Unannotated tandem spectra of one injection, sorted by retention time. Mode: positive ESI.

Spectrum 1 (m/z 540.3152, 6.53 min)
[86.096 545]
[104.109 2925]
[146.986 745]
[184.076 10000]
[258.115 539]
[481.244 2959]
[482.246 1183]
[540.313 1024]

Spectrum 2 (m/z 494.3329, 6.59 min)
[86.098 315]
[104.108 1812]
[125.002 696]
[184.076 10000]
[185.079 614]
[258.115 340]
[311.261 459]
[476.327 381]
[477.323 152]
[494.333 1512]

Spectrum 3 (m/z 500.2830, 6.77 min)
[120.967 701]
[195.005 966]
[337.279 2484]
[338.278 641]
[361.281 754]
[439.225 1065]
[457.239 10000]
[458.243 3196]
[473.207 607]
[500.281 1089]

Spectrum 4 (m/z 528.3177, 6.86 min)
[81.071 605]
[91.056 686]
[93.071 761]
[95.089 709]
[119.087 582]
[195.009 778]
[337.280 1205]
[338.283 726]
[387.295 10000]
[388.299 3457]

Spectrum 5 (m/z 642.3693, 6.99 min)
[140.074 1991]
[152.075 1294]
[188.093 3066]
[206.103 1074]
[294.078 1539]
[339.294 10000]
[340.299 2067]
[540.311 1382]
[558.325 3574]
[559.336 1168]

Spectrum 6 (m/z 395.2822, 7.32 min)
[121.103 448]
[265.251 433]
[339.293 380]
[395.282 10000]

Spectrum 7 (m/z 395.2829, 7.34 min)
[395.172 213]
[395.282 10000]

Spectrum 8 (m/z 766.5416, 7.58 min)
[89.061 2393]
[133.087 10000]
[165.092 1794]
[177.114 3574]
[247.208 6577]
[291.236 9946]
[292.238 2133]
[335.264 1874]
[749.513 3186]
[766.543 8384]

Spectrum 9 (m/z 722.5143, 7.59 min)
[89.061 3508]
[133.088 9136]
[165.092 2114]
[177.115 4414]
[247.209 7949]
[248.212 1698]
[291.236 10000]
[292.240 2529]
[705.487 3943]
[722.516 6299]

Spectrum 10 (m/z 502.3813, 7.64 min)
[89.061 3303]
[121.067 5752]
[133.088 5610]
[147.083 2856]
[165.093 4495]
[177.115 2296]
[247.209 10000]
[291.235 6445]
[359.212 4858]
[485.355 2166]

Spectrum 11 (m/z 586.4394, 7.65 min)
[89.062 2700]
[121.066 3044]
[133.088 7700]
[147.082 2444]
[165.093 3379]
[177.115 3774]
[247.209 9888]
[291.236 10000]
[447.265 1672]
[573.408 2788]

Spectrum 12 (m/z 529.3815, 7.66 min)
[89.061 2625]
[121.067 5654]
[133.087 4504]
[147.082 2208]
[165.093 3416]
[247.208 10000]
[248.210 1823]
[291.235 5786]
[292.242 2074]
[359.211 2021]

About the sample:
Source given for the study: food metagenome
Acquired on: maXis
Extract: ethanol-water (9:1)
Food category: food_source_complex
Method: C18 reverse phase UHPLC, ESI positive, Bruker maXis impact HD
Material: Infant_formula_NFS
Setting: liquid
Study: GFOP - Food - Beverage - Data set 1
Repository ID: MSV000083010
